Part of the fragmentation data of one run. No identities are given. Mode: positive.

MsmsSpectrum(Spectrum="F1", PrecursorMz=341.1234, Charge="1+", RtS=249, data=[(341.127, 92), (324.147, 43), (323.110, 96), (305.140, 45), (305.103, 81), (297.145, 79), (295.115, 59), (277.108, 100), (259.134, 50), (259.096, 60), (249.111, 52), (231.102, 77), (217.086, 61), (213.092, 42), (203.107, 62), (191.106, 41), (189.091, 63), (187.112, 43), (175.076, 51), (173.096, 43), (161.097, 39), (145.101, 43)])

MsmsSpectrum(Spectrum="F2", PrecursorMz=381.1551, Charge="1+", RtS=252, data=[(381.158, 100), (363.148, 70), (363.108, 54), (345.135, 56), (345.097, 32), (335.147, 33), (335.112, 44), (327.123, 31), (317.140, 70), (317.103, 51), (299.128, 60), (289.139, 31), (289.108, 32), (271.131, 43), (271.097, 30), (257.118, 36), (243.102, 28), (229.122, 35), (215.107, 34), (201.091, 30), (199.112, 32), (157.101, 32)])

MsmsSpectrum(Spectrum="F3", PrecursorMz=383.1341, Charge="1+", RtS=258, data=[(365.169, 38), (365.125, 80), (347.150, 42), (347.113, 68), (337.130, 56), (319.118, 100), (301.143, 55), (301.107, 85), (291.123, 43), (275.128, 38), (273.113, 74), (259.097, 60), (255.102, 48), (231.102, 47), (229.123, 45), (227.107, 47), (215.107, 41), (203.107, 38), (199.112, 39), (189.091, 41), (187.112, 42), (185.096, 37)])

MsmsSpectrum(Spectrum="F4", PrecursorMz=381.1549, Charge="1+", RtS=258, data=[(381.157, 100), (363.148, 77), (363.108, 55), (345.134, 63), (335.151, 42), (335.113, 44), (317.140, 69), (317.102, 49), (299.128, 68), (289.107, 44), (271.133, 60), (271.097, 40), (257.118, 40), (253.123, 33), (243.102, 45), (229.122, 43), (227.107, 34), (215.107, 39), (201.091, 33), (199.112, 32), (185.096, 35), (157.102, 33)])

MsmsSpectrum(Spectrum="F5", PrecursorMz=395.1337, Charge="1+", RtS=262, data=[(395.129, 100), (377.165, 36), (377.125, 46), (359.151, 34), (359.113, 27), (349.130, 33), (331.156, 26), (331.119, 45), (313.145, 34), (313.107, 25), (303.124, 26), (287.129, 19), (285.112, 27), (271.097, 18), (269.118, 17), (257.118, 20), (243.102, 23), (241.123, 17), (229.123, 20), (227.107, 17), (215.107, 20), (199.112, 17)])

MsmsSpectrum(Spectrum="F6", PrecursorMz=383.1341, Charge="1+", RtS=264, data=[(365.169, 48), (365.120, 87), (347.150, 58), (347.112, 73), (337.130, 52), (319.154, 47), (319.118, 100), (301.144, 56), (301.107, 57), (291.123, 42), (273.112, 82), (259.096, 48), (255.102, 57), (245.117, 48), (231.102, 53), (229.123, 40), (227.107, 50), (217.122, 41), (213.092, 41), (203.107, 46), (189.091, 43), (187.112, 44)])

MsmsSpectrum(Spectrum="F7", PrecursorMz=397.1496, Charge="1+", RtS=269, data=[(397.147, 96), (379.138, 86), (361.130, 77), (351.146, 46), (343.118, 48), (333.134, 100), (315.159, 36), (315.123, 92), (305.139, 45), (297.112, 45), (287.129, 85), (273.113, 54), (271.133, 38), (269.118, 53), (259.133, 44), (255.102, 34), (245.117, 41), (241.123, 49), (227.107, 44), (203.107, 33), (199.113, 36), (171.117, 35)])

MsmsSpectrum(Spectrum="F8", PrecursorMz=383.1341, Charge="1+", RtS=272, data=[(366.161, 40), (365.167, 44), (365.120, 70), (347.150, 63), (347.113, 64), (337.130, 62), (329.140, 43), (319.154, 47), (319.118, 100), (301.144, 76), (301.108, 61), (291.123, 50), (273.148, 44), (273.113, 65), (259.097, 48), (255.102, 39), (245.117, 55), (231.102, 47), (229.122, 41), (227.106, 42), (215.107, 40), (187.112, 49)])

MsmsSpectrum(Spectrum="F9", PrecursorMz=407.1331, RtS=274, data=[(407.132, 100), (389.165, 23), (389.124, 23), (371.153, 16), (371.106, 12), (361.126, 14), (343.156, 20), (343.118, 19), (325.144, 12), (325.107, 11), (315.124, 12), (297.149, 11), (297.113, 12), (271.135, 9), (269.118, 9), (255.139, 10), (255.102, 9), (241.123, 9), (239.106, 10), (227.107, 11), (211.112, 9), (173.096, 9)])

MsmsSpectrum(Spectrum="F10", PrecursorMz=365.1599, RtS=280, data=[(365.163, 100), (347.152, 67), (347.112, 51), (329.139, 53), (319.155, 29), (319.119, 44), (301.144, 67), (301.108, 47), (287.129, 28), (283.133, 41), (273.149, 30), (273.113, 46), (259.132, 25), (259.096, 27), (255.138, 42), (255.102, 26), (241.123, 39), (227.107, 31), (215.107, 25), (213.127, 30), (199.112, 26), (171.117, 31)])

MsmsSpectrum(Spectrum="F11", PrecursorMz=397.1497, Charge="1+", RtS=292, data=[(397.144, 60), (379.135, 87), (361.166, 44), (361.128, 76), (351.145, 54), (333.134, 100), (315.159, 53), (315.123, 85), (287.128, 77), (273.113, 49), (271.133, 42), (269.117, 50), (259.133, 38), (255.102, 42), (245.117, 48), (243.138, 38), (241.123, 40), (231.102, 42), (227.107, 60), (215.108, 40), (199.113, 40), (173.097, 41)])

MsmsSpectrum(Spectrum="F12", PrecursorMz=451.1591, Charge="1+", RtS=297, data=[(451.156, 100), (433.146, 32), (415.181, 10), (415.132, 15), (397.127, 12), (387.182, 10), (387.141, 17), (369.171, 14), (369.135, 15), (345.135, 11), (341.139, 16), (323.127, 15), (313.144, 10), (299.129, 15), (295.133, 16), (253.122, 11), (239.107, 10), (227.107, 12), (225.128, 10), (173.096, 12), (145.101, 10), (109.065, 14)])

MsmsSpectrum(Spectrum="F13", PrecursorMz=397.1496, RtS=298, data=[(397.146, 92), (379.177, 37), (379.135, 94), (361.166, 54), (361.128, 72), (351.144, 58), (333.134, 100), (319.118, 37), (315.160, 47), (315.123, 80), (305.139, 47), (297.112, 39), (287.128, 63), (273.113, 50), (269.118, 41), (259.133, 39), (245.117, 43), (241.123, 43), (227.107, 43), (215.107, 37), (203.107, 38), (187.112, 42)])

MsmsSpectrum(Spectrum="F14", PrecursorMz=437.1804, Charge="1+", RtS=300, data=[(437.186, 100), (419.182, 54), (419.133, 59), (401.163, 50), (383.149, 31), (373.170, 50), (373.123, 45), (355.155, 59), (355.117, 34), (345.134, 31), (327.160, 42), (327.122, 38), (313.145, 38), (313.108, 29), (299.128, 36), (295.133, 31), (281.117, 34), (267.140, 37), (253.123, 30), (241.122, 37), (227.108, 30), (119.085, 33)])

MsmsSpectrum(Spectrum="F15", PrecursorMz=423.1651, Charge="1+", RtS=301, data=[(423.170, 100), (405.157, 47), (387.142, 34), (377.163, 20), (359.150, 45), (345.134, 20), (341.139, 31), (331.154, 18), (327.122, 18), (323.128, 18), (317.140, 19), (313.144, 30), (299.129, 20), (295.133, 20), (285.113, 20), (271.133, 19), (267.139, 20), (257.117, 19), (255.138, 17), (253.123, 17), (241.123, 19), (225.128, 17)])

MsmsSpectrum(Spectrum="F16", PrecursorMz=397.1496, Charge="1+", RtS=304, data=[(397.145, 100), (379.136, 75), (361.169, 55), (361.125, 70), (351.144, 67), (343.149, 41), (343.120, 46), (333.134, 95), (319.118, 42), (315.159, 64), (315.122, 81), (287.128, 68), (273.113, 55), (269.119, 42), (245.118, 46), (241.123, 49), (227.107, 47), (203.107, 46), (189.091, 49), (187.112, 42), (173.096, 51), (109.065, 41)])

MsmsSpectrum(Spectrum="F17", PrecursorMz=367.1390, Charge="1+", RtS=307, data=[(367.135, 100), (349.165, 35), (349.127, 63), (331.153, 37), (331.116, 42), (321.132, 44), (313.142, 22), (303.158, 40), (303.121, 64), (285.147, 37), (285.111, 35), (275.127, 38), (261.113, 25), (259.132, 27), (257.116, 45), (243.139, 23), (243.102, 28), (229.122, 40), (215.107, 34), (213.128, 23), (171.117, 28), (161.096, 23)])

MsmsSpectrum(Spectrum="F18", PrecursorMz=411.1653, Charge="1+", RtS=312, data=[(411.168, 100), (394.155, 39), (393.155, 90), (376.143, 46), (375.142, 93), (365.159, 39), (357.133, 47), (347.150, 88), (333.134, 44), (329.139, 91), (315.122, 40), (311.128, 41), (301.143, 61), (287.128, 52), (283.133, 53), (273.113, 41), (269.117, 42), (259.133, 42), (255.138, 40), (241.123, 49), (231.102, 37), (227.108, 46)])

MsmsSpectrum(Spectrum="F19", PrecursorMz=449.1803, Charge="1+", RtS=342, data=[(449.187, 100), (431.169, 25), (413.160, 14), (403.178, 12), (395.147, 11), (385.164, 23), (367.193, 10), (367.153, 16), (357.169, 10), (339.160, 15), (325.144, 12), (321.148, 12), (255.138, 11), (237.129, 11), (223.112, 10), (209.132, 12), (173.096, 11), (161.096, 11), (159.080, 10), (135.081, 13), (119.086, 14), (105.070, 11)])

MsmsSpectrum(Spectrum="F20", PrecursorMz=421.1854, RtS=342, data=[(421.190, 100), (403.183, 36), (403.137, 33), (385.166, 38), (375.187, 22), (375.145, 16), (357.171, 39), (357.133, 24), (343.156, 17), (339.159, 41), (329.176, 17), (315.159, 21), (311.164, 28), (311.128, 17), (297.149, 21), (279.138, 20), (215.107, 16), (199.112, 17), (185.097, 16), (159.081, 18), (119.086, 16), (105.070, 19)])

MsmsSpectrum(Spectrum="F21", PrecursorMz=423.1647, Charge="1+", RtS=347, data=[(423.162, 100), (405.194, 17), (405.149, 37), (387.188, 19), (387.138, 27), (377.159, 19), (359.186, 24), (359.147, 32), (345.134, 17), (341.177, 18), (341.139, 27), (313.144, 24), (299.128, 15), (295.133, 17), (271.133, 15), (255.138, 15), (243.139, 16), (173.095, 18), (159.081, 15), (157.101, 15), (119.086, 17), (109.065, 20)])

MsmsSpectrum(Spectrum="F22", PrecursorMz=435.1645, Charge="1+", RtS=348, data=[(435.162, 100), (417.196, 8), (417.147, 20), (399.188, 12), (399.134, 10), (389.157, 13), (371.191, 10), (371.147, 15), (353.177, 9), (353.136, 8), (343.153, 8), (329.138, 7), (325.143, 8), (311.163, 8), (297.148, 10), (269.116, 8), (227.106, 8), (211.111, 8), (161.096, 9), (157.101, 8), (145.101, 8), (119.086, 10)])

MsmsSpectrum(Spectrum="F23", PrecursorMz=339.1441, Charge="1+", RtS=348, data=[(339.142, 100), (322.172, 68), (321.170, 81), (321.133, 98), (303.160, 72), (303.123, 70), (293.139, 73), (275.164, 59), (275.128, 97), (261.112, 46), (257.117, 57), (247.133, 49), (233.117, 51), (229.123, 74), (219.102, 39), (215.107, 55), (201.127, 40), (187.112, 53), (175.112, 41), (173.096, 39), (159.117, 45), (145.101, 46)])

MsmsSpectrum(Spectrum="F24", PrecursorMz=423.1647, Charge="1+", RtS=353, data=[(423.162, 100), (405.203, 18), (405.150, 31), (387.186, 23), (387.137, 22), (377.158, 22), (359.185, 22), (359.147, 27), (341.170, 21), (341.140, 24), (331.155, 21), (313.181, 18), (313.144, 23), (299.165, 15), (299.128, 22), (285.150, 16), (281.154, 16), (241.122, 19), (239.143, 16), (173.096, 16), (171.117, 17), (109.065, 17)])

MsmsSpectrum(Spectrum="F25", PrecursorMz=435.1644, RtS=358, data=[(435.160, 100), (417.200, 14), (417.144, 17), (399.180, 11), (399.140, 8), (389.155, 12), (373.160, 8), (371.187, 15), (371.145, 15), (353.178, 13), (353.137, 9), (325.141, 11), (311.163, 8), (283.131, 9), (269.152, 8), (255.137, 10), (241.121, 10), (173.096, 9), (161.096, 9), (157.101, 9), (145.101, 8), (107.085, 8)])

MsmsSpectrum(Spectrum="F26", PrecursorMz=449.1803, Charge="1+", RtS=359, data=[(449.184, 100), (431.216, 10), (431.165, 23), (413.154, 15), (403.176, 14), (385.204, 10), (385.165, 14), (357.170, 11), (339.160, 13), (325.181, 10), (325.144, 14), (279.138, 11), (267.139, 12), (255.138, 10), (237.128, 10), (225.128, 11), (215.107, 10), (159.117, 10), (119.086, 11), (109.065, 14), (105.070, 10), (95.086, 11)])

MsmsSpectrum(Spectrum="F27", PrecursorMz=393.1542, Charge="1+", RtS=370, data=[(393.152, 100), (375.182, 27), (375.143, 26), (357.171, 23), (357.133, 15), (347.150, 25), (329.175, 21), (329.139, 20), (315.123, 13), (311.164, 18), (311.129, 13), (301.144, 15), (287.128, 13), (283.169, 13), (283.133, 17), (269.153, 16), (255.139, 16), (241.123, 17), (227.107, 12), (173.096, 12), (133.102, 13), (119.086, 12)])

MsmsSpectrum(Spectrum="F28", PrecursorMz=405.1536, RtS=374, data=[(405.152, 100), (387.186, 18), (387.137, 17), (369.171, 7), (369.131, 9), (359.188, 10), (359.147, 9), (341.175, 13), (341.138, 10), (327.160, 6), (323.165, 8), (323.129, 6), (313.181, 7), (313.144, 8), (299.164, 9), (295.169, 8), (281.154, 6), (267.138, 7), (253.123, 7), (225.128, 6), (173.096, 6), (157.102, 6)])

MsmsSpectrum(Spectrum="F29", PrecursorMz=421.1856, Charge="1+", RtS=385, data=[(403.174, 100), (385.203, 35), (385.161, 68), (375.183, 48), (367.153, 33), (357.170, 91), (343.156, 41), (339.159, 65), (329.176, 38), (325.143, 33), (315.160, 50), (311.165, 56), (297.149, 60), (293.153, 37), (283.170, 44), (283.133, 39), (229.123, 34), (227.107, 33), (209.133, 41), (123.081, 36), (121.101, 32), (105.070, 32)])

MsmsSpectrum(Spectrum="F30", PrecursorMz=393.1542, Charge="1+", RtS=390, data=[(393.152, 100), (375.183, 27), (375.137, 21), (357.171, 21), (347.148, 13), (339.160, 10), (329.175, 18), (329.139, 18), (315.161, 9), (311.165, 16), (301.144, 13), (287.165, 9), (287.128, 11), (283.170, 13), (269.153, 14), (255.139, 13), (241.124, 11), (227.108, 10), (199.112, 9), (161.096, 10), (157.101, 11), (145.101, 10)])

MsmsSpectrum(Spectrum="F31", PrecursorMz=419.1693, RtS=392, data=[(419.167, 100), (401.205, 9), (401.153, 14), (383.148, 6), (373.162, 10), (357.168, 6), (355.191, 11), (355.153, 8), (337.180, 9), (337.143, 5), (327.159, 7), (309.147, 7), (295.169, 7), (281.153, 5), (267.138, 6), (227.107, 5), (221.132, 5), (187.112, 5), (183.117, 5), (173.096, 6), (157.101, 6), (109.065, 6)])

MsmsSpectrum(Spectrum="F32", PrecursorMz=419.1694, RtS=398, data=[(419.167, 100), (401.205, 12), (401.154, 13), (383.148, 6), (373.202, 9), (373.162, 7), (357.167, 6), (355.192, 11), (355.152, 10), (341.174, 7), (337.179, 6), (309.184, 6), (309.148, 6), (285.147, 7), (281.153, 7), (267.137, 8), (213.127, 6), (211.112, 7), (197.132, 7), (187.112, 6), (135.080, 6), (121.101, 6)])

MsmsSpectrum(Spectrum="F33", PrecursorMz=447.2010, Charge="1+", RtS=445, data=[(447.207, 100), (429.189, 19), (411.222, 12), (401.196, 13), (383.182, 25), (369.171, 11), (365.173, 12), (355.191, 11), (337.181, 11), (285.148, 11), (281.153, 15), (161.097, 12), (159.117, 13), (159.081, 11), (157.101, 16), (147.081, 11), (145.102, 11), (123.080, 11), (121.101, 10), (119.086, 18), (107.085, 13), (93.070, 10)])

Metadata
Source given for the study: environmental samples
MS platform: Q Exactive
Study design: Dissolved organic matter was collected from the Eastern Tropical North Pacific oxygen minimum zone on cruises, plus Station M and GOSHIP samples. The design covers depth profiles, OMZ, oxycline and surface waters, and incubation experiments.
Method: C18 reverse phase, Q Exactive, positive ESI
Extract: solid phase extraction (PPL), methanol
Material: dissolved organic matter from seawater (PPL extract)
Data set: Lab ETNP 2017 and 2018
Tags: DOM, marine metabolomes
